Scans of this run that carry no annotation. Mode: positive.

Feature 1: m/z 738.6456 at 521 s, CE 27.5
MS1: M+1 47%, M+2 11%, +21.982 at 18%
Mass	Relative intensity
86.097	0.04
184.074	1.00

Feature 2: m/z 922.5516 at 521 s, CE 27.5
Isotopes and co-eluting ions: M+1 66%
Mass	Relative intensity
86.097	0.24
91.948	0.10
91.955	0.09
95.086	0.02
134.977	0.03
146.982	0.40
265.252	0.03
426.164	0.03
469.714	0.02
513.241	0.04
649.519	0.11
671.503	1.00
795.497	0.26
854.573	0.13

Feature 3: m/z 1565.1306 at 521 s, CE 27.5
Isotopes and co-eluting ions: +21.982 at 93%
Mass	Relative intensity
125.000	0.02
146.982	0.02
184.074	1.00
185.077	0.06
576.560	0.02
577.563	0.05
701.557	0.03
822.359	0.02
853.295	0.02
895.753	0.02
1522.238	0.02

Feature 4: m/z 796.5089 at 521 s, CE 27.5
Mass	Relative intensity
86.097	0.11
91.954	0.04
146.982	0.14
184.074	1.00
185.077	0.06
186.079	0.04
523.475	0.04
545.457	0.05
669.453	0.02
728.522	0.03

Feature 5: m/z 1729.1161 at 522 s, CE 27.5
Mass	Relative intensity
119.139	0.30
122.497	0.26
146.982	0.58
262.004	0.44
523.560	0.49
645.486	0.73
671.504	1.00
672.508	0.88
738.651	0.52
892.236	0.50
1159.750	0.55
1315.188	0.61

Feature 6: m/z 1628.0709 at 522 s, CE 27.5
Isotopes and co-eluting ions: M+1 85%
Mass	Relative intensity
144.553	0.16
146.982	0.74
184.074	0.40
385.174	0.25
447.666	0.26
473.883	0.26
549.378	0.26
549.485	0.33
571.474	0.53
577.562	0.47
645.491	1.00
673.545	0.28
695.463	0.36
701.557	0.44

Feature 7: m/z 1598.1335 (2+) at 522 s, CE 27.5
Mass	Relative intensity
311.558	0.27
315.462	0.28
333.995	0.31
344.598	0.27
603.446	0.35
645.491	1.00
646.500	0.38
671.500	0.46
728.531	0.47
769.480	0.72
829.574	0.40
930.294	0.37

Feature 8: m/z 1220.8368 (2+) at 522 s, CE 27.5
Mass	Relative intensity
169.429	0.20
182.203	0.22
271.113	0.32
354.843	0.34
419.525	0.28
420.928	0.31
671.501	1.00
754.538	0.41
795.494	0.56
911.319	0.39
1604.547	0.49

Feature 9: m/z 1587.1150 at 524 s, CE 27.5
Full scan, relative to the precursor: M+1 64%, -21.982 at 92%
Mass	Relative intensity
146.982	0.95
184.073	0.22
549.492	0.19
571.469	0.51
572.476	0.35
671.501	1.00
672.505	0.77
695.465	0.22
696.470	0.15
754.545	0.22
795.502	0.28
796.502	0.16
854.567	0.22
1426.533	0.14

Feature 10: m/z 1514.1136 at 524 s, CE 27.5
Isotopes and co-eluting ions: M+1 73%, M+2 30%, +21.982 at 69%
Mass	Relative intensity
125.001	0.04
146.983	0.05
184.074	1.00
701.560	0.02

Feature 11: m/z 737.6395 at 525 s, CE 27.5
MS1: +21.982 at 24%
Mass	Relative intensity
86.097	0.04
91.953	0.03
184.074	1.00

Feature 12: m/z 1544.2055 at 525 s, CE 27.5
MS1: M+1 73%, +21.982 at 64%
Mass	Relative intensity
146.982	0.30
184.074	1.00
416.679	0.13
463.159	0.15
464.840	0.16
469.861	0.15
571.475	0.30
578.570	0.21
632.488	0.17
702.562	0.24
754.540	0.24
984.766	0.16
1406.006	0.21
1518.769	0.18

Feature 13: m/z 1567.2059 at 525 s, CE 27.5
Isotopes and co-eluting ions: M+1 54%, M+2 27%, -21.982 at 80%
Mass	Relative intensity
146.982	0.22
184.074	1.00
185.076	0.10
357.243	0.07
549.496	0.09
577.564	0.25
578.572	0.18
645.486	0.16
646.496	0.13
702.563	0.11
754.529	0.12
760.644	0.11
955.140	0.10
1301.421	0.09

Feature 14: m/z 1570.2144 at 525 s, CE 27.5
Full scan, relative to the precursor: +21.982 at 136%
Mass	Relative intensity
123.956	0.05
146.982	0.21
184.074	1.00
190.559	0.08
283.983	0.07
621.496	0.12
640.176	0.11

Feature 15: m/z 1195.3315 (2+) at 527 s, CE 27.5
Mass	Relative intensity
198.090	0.02
313.275	0.04
489.240	0.02
571.476	0.04
599.508	0.09
621.487	1.00
622.492	0.25
671.506	0.03
745.345	0.03
745.480	0.52
746.480	0.16
795.502	0.03
804.554	0.45
805.561	0.18

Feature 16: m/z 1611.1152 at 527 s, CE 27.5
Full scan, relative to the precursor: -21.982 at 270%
Mass	Relative intensity
146.982	0.38
599.508	0.09
621.488	1.00
622.489	0.36
645.485	0.53
646.491	0.33
745.478	0.36
746.479	0.12
769.488	0.21
770.486	0.14
804.557	0.24
985.046	0.10
1043.044	0.09
1164.909	0.09

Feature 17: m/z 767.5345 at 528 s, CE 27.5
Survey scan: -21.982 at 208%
Mass	Relative intensity
54.062	0.03
68.083	0.03
86.097	0.06
91.953	0.13
126.837	0.03
134.859	0.04
181.056	0.04
184.074	1.00
185.077	0.15
592.145	0.04
626.512	0.11
720.629	0.04

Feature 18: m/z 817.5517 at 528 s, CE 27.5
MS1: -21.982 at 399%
Mass	Relative intensity
91.948	0.44
91.954	0.74
184.075	1.00
271.928	0.22
353.901	0.24
487.816	0.22
563.262	0.28

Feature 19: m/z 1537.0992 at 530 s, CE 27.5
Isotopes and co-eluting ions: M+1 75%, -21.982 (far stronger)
Mass	Relative intensity
146.982	1.00
184.074	0.78
550.491	0.15
571.471	0.42
572.472	0.31
621.488	0.86
622.490	0.53
695.471	0.37
745.471	0.24
746.478	0.16
754.532	0.23
755.539	0.17
804.552	0.22
805.554	0.17

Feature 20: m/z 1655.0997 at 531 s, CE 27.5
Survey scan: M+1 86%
Mass	Relative intensity
146.982	0.20
184.074	1.00
372.604	0.17
442.188	0.20
443.248	0.17
488.303	0.18
537.975	0.18
621.487	0.93
622.496	0.44
745.484	0.31
746.498	0.21
804.563	0.28
966.389	0.24
1380.186	0.23

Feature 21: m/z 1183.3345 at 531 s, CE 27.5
Mass	Relative intensity
91.951	1.00
110.107	0.13
118.966	0.13
146.983	0.24
274.805	0.14
390.807	0.12
555.308	0.13
578.621	0.15
597.495	0.15
621.487	0.43
621.616	0.14
773.203	0.15
804.560	0.17
1084.818	0.17

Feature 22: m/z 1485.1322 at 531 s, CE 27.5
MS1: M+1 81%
Mass	Relative intensity
183.868	0.04
184.074	1.00
271.022	0.04
424.300	0.04
589.954	0.05
929.440	0.05

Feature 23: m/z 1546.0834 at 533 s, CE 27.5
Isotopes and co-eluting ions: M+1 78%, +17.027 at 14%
Mass	Relative intensity
125.000	0.03
146.982	0.02
184.074	1.00
621.487	0.12
745.477	0.06
782.566	0.05
804.561	0.02

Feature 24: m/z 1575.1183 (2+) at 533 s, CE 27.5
Mass	Relative intensity
313.274	0.06
478.330	0.08
526.331	0.17
599.505	0.08
621.488	1.00
622.491	0.44
623.495	0.05
745.480	0.57
746.483	0.26
782.573	0.35
783.577	0.14
804.554	0.75
805.559	0.37
806.557	0.07

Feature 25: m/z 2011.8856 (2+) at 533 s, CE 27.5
Mass	Relative intensity
328.443	0.06
407.536	0.06
483.397	0.08
596.104	0.07
599.501	0.07
621.487	1.00
622.491	0.32
745.481	0.69
746.488	0.17
804.556	0.95
805.552	0.31
806.570	0.07
1587.164	0.08
3797.172	0.11

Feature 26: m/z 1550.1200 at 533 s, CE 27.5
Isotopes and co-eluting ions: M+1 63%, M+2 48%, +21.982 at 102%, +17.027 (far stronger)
Mass	Relative intensity
141.473	0.02
146.982	0.03
184.074	1.00
185.077	0.05
325.220	0.02
536.851	0.02
621.488	0.10
745.477	0.04
1072.104	0.03
1302.726	0.03
1480.147	0.03

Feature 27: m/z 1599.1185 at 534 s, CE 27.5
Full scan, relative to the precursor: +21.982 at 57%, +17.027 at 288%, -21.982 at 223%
Mass	Relative intensity
133.021	0.05
146.982	0.17
184.074	0.24
199.876	0.06
228.147	0.06
395.133	0.08
419.874	0.06
497.439	0.07
581.593	0.08
621.488	1.00
622.491	0.10
647.506	0.23
745.482	0.32
804.553	0.22

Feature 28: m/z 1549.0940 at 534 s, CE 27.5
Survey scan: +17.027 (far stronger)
Mass	Relative intensity
125.000	0.05
146.982	0.04
156.082	0.02
173.196	0.02
184.074	1.00
185.077	0.15
185.092	0.03
186.078	0.04
443.501	0.04
621.491	0.08
622.492	0.04
623.493	0.04
670.011	0.03
806.565	0.06

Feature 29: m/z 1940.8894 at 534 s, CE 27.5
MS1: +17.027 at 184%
Mass	Relative intensity
140.114	0.07
146.982	0.16
169.723	0.06
184.074	1.00
243.702	0.07
306.722	0.09
571.476	0.15
621.488	0.46
622.497	0.17
711.068	0.12
714.235	0.12
745.485	0.24

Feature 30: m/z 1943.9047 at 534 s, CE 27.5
Mass	Relative intensity
184.074	1.00
185.077	0.04
198.090	0.03
621.490	0.06
622.495	0.02
745.484	0.03
782.576	0.04
1393.996	0.02
1724.280	0.02

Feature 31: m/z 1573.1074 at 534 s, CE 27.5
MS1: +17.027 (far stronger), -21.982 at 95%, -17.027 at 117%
Mass	Relative intensity
125.000	0.03
184.074	1.00
185.077	0.04
339.189	0.02
362.069	0.02
386.562	0.02
432.042	0.03
502.328	0.02
648.508	0.03
756.132	0.02
773.661	0.03
821.945	0.03
1237.152	0.04
1531.517	0.03

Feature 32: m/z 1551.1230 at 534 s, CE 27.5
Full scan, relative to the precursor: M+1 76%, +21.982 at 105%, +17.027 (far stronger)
Mass	Relative intensity
125.000	0.03
146.982	0.06
184.074	1.00
185.077	0.04
198.090	0.03
274.457	0.02
621.481	0.10
622.490	0.04
745.479	0.06
746.491	0.04

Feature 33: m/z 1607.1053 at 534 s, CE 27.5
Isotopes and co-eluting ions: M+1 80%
Mass	Relative intensity
139.145	0.07
158.502	0.07
172.096	0.09
184.074	1.00
225.186	0.10
243.611	0.09
252.850	0.10
265.806	0.10
431.755	0.14
752.786	0.13

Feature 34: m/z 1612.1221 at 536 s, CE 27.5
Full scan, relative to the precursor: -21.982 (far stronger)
Mass	Relative intensity
146.982	0.35
184.074	0.06
198.089	0.06
313.274	0.06
489.240	0.06
599.506	0.08
621.488	0.98
622.495	0.05
625.525	0.08
647.502	1.00
745.480	0.31
771.495	0.35
804.556	0.27
830.573	0.22

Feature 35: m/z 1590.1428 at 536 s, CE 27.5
Mass	Relative intensity
125.000	0.03
184.074	1.00
782.568	0.02

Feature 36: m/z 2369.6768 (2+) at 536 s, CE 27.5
Mass	Relative intensity
599.506	0.06
621.487	1.00
622.491	0.38
623.495	0.06
647.503	0.04
745.481	0.62
746.483	0.28
747.487	0.05
804.554	0.99
805.557	0.48
806.560	0.10
830.565	0.04
1586.124	0.05
1587.122	0.06

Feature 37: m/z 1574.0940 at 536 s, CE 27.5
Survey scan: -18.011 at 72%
Mass	Relative intensity
125.000	0.03
146.982	0.07
184.074	1.00
185.077	0.07
259.295	0.03
319.223	0.03
353.272	0.03
586.742	0.04
621.488	0.16
647.505	0.04
804.551	0.04
805.543	0.04
864.508	0.03
1121.455	0.04

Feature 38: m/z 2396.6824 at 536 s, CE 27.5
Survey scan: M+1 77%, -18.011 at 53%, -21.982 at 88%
Mass	Relative intensity
184.074	0.22
198.090	0.19
621.487	1.00
622.492	0.66
623.491	0.14
647.502	0.54
648.507	0.32
745.480	0.43
746.485	0.31
771.496	0.25
804.553	0.45
805.560	0.30
830.572	0.21
831.580	0.13

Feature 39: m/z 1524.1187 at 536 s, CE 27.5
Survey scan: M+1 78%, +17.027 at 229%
Mass	Relative intensity
125.000	0.03
184.074	1.00
782.572	0.02

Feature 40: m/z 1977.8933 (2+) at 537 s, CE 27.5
Mass	Relative intensity
313.274	0.03
489.241	0.03
599.507	0.08
621.488	1.00
622.492	0.27
745.481	0.65
746.483	0.18
747.492	0.02
796.593	0.03
804.554	0.88
805.557	0.28
806.564	0.03
1586.115	0.04
1587.104	0.02

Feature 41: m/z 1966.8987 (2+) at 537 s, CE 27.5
Mass	Relative intensity
599.506	0.06
621.487	1.00
622.492	0.35
647.505	0.05
745.480	0.71
746.485	0.24
754.546	0.06
780.554	0.06
782.572	0.23
783.581	0.06
804.555	0.91
805.556	0.35
806.565	0.08
1564.129	0.06

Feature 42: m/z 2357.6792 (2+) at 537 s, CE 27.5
Mass	Relative intensity
599.507	0.06
621.487	0.76
622.489	0.29
647.503	0.10
721.486	0.07
745.481	0.58
746.479	0.21
754.538	0.09
771.495	0.06
780.555	0.08
782.572	0.12
804.555	1.00
805.558	0.42
830.569	0.10

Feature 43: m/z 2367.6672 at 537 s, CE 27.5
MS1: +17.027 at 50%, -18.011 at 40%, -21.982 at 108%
Mass	Relative intensity
184.074	0.50
197.651	0.03
198.090	0.11
526.334	0.05
599.508	0.07
621.487	1.00
622.492	0.09
647.507	0.08
745.480	0.48
804.555	0.47
805.561	0.08
921.452	0.05
1525.228	0.04
1772.636	0.05

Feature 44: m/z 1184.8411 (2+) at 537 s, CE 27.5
Mass	Relative intensity
184.074	1.00
503.271	0.10
507.781	0.12
517.663	0.11
621.486	0.53
622.494	0.40
672.127	0.11
745.480	0.29
749.094	0.11
804.551	0.22
805.565	0.21
1169.667	0.12
1413.344	0.14
1652.138	0.15

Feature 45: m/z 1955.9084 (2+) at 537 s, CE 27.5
Mass	Relative intensity
621.485	0.36
622.492	0.16
745.483	0.12
746.489	0.14
782.572	1.00
783.574	0.40
804.553	0.33
805.559	0.22
1564.135	0.16
1565.138	0.15
2522.823	0.08
2578.430	0.08
3127.224	0.09
3731.786	0.10

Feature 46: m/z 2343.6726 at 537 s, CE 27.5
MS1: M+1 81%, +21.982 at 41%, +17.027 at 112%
Mass	Relative intensity
184.074	0.67
185.077	0.09
198.088	0.12
311.182	0.09
333.415	0.08
571.471	0.11
599.513	0.09
621.486	1.00
622.494	0.26
713.115	0.10
745.487	0.47
754.541	0.13
804.561	0.40
805.539	0.09

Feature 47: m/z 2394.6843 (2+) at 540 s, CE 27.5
Mass	Relative intensity
597.486	0.07
599.506	0.07
621.488	0.98
622.492	0.28
647.504	0.49
648.511	0.11
745.481	0.72
746.481	0.17
771.498	0.39
772.497	0.06
804.554	1.00
805.560	0.29
830.570	0.52
831.569	0.16

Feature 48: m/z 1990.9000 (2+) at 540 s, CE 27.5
Mass	Relative intensity
599.502	0.10
621.488	1.00
622.492	0.30
647.504	0.38
648.509	0.09
745.480	0.78
746.483	0.19
771.495	0.23
772.501	0.08
780.550	0.08
804.554	0.94
805.554	0.24
830.567	0.32
831.572	0.08

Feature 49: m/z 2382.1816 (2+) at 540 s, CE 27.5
Mass	Relative intensity
597.485	0.07
621.488	0.96
622.491	0.31
647.504	0.37
648.513	0.11
721.482	0.08
745.480	0.59
746.480	0.21
771.499	0.22
780.556	0.13
804.554	1.00
805.555	0.37
830.571	0.37
831.576	0.13

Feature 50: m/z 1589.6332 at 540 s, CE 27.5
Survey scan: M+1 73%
Mass	Relative intensity
125.000	0.03
146.982	0.07
184.074	1.00
185.078	0.02
198.090	0.03
597.486	0.04
598.492	0.03
621.489	0.06
622.493	0.04
623.505	0.03
647.502	0.06
648.507	0.05

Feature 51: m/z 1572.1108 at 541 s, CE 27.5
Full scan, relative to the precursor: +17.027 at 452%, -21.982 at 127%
Mass	Relative intensity
125.000	0.06
146.982	0.09
184.074	1.00
203.500	0.03
249.998	0.04
300.355	0.04
375.114	0.04
381.380	0.04
389.083	0.04
507.711	0.05
507.777	0.08
507.885	0.05
647.502	0.24
771.497	0.09

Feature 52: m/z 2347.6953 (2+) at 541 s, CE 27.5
Mass	Relative intensity
597.489	0.63
598.490	0.32
621.489	0.67
622.494	0.28
647.504	0.36
721.479	0.42
722.484	0.36
745.485	0.40
780.554	1.00
781.558	0.42
782.573	0.50
804.552	0.55
805.559	0.41
830.570	0.38

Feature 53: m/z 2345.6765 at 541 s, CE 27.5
Mass	Relative intensity
184.074	0.55
198.089	0.19
575.509	0.16
597.490	0.70
598.492	0.19
621.488	1.00
622.489	0.40
647.506	0.28
721.476	0.36
745.478	0.43
746.488	0.17
780.552	0.43
804.552	0.51
805.550	0.23

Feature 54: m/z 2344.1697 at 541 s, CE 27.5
Mass	Relative intensity
184.074	0.72
198.089	0.11
492.136	0.11
597.488	0.32
599.504	0.12
621.486	1.00
622.496	0.15
647.498	0.21
721.488	0.17
745.483	0.41
751.455	0.11
780.554	0.30
804.552	0.45
2093.947	0.12

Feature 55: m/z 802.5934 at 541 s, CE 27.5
Mass	Relative intensity
85.994	0.02
86.097	0.05
91.948	0.11
91.955	0.12
184.074	1.00
293.225	0.03
376.380	0.02
394.414	0.02
408.044	0.02
433.790	0.02

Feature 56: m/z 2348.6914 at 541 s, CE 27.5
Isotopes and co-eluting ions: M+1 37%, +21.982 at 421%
Mass	Relative intensity
184.074	1.00
198.089	0.07
597.485	0.16
598.490	0.08
621.487	0.12
622.492	0.09
647.501	0.12
648.505	0.09
721.481	0.08
722.482	0.07
780.557	0.09
781.558	0.06
782.568	0.06
804.554	0.06

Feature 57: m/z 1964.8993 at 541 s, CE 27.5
Mass	Relative intensity
146.982	0.44
184.074	1.00
198.091	0.36
585.651	0.21
597.492	0.43
598.492	0.28
621.492	0.66
622.496	0.25
721.490	0.42
745.478	0.37
780.565	0.31
804.555	0.39
957.216	0.21
1013.847	0.22

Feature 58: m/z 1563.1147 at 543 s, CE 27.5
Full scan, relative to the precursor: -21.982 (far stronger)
Mass	Relative intensity
146.982	0.84
184.074	0.96
575.507	0.30
597.488	1.00
598.491	0.44
621.486	0.89
622.490	0.55
647.505	0.16
721.479	0.55
722.488	0.16
745.478	0.27
780.555	0.35
781.564	0.18
804.562	0.21

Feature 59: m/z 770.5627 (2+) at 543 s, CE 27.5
Mass	Relative intensity
125.001	0.04
184.074	1.00
185.077	0.02

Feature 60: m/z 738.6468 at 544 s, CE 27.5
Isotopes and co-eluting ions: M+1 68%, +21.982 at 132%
Mass	Relative intensity
86.097	0.04
91.953	0.07
184.074	1.00

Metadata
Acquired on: Thermo Q Exactive Orbitrap
Sample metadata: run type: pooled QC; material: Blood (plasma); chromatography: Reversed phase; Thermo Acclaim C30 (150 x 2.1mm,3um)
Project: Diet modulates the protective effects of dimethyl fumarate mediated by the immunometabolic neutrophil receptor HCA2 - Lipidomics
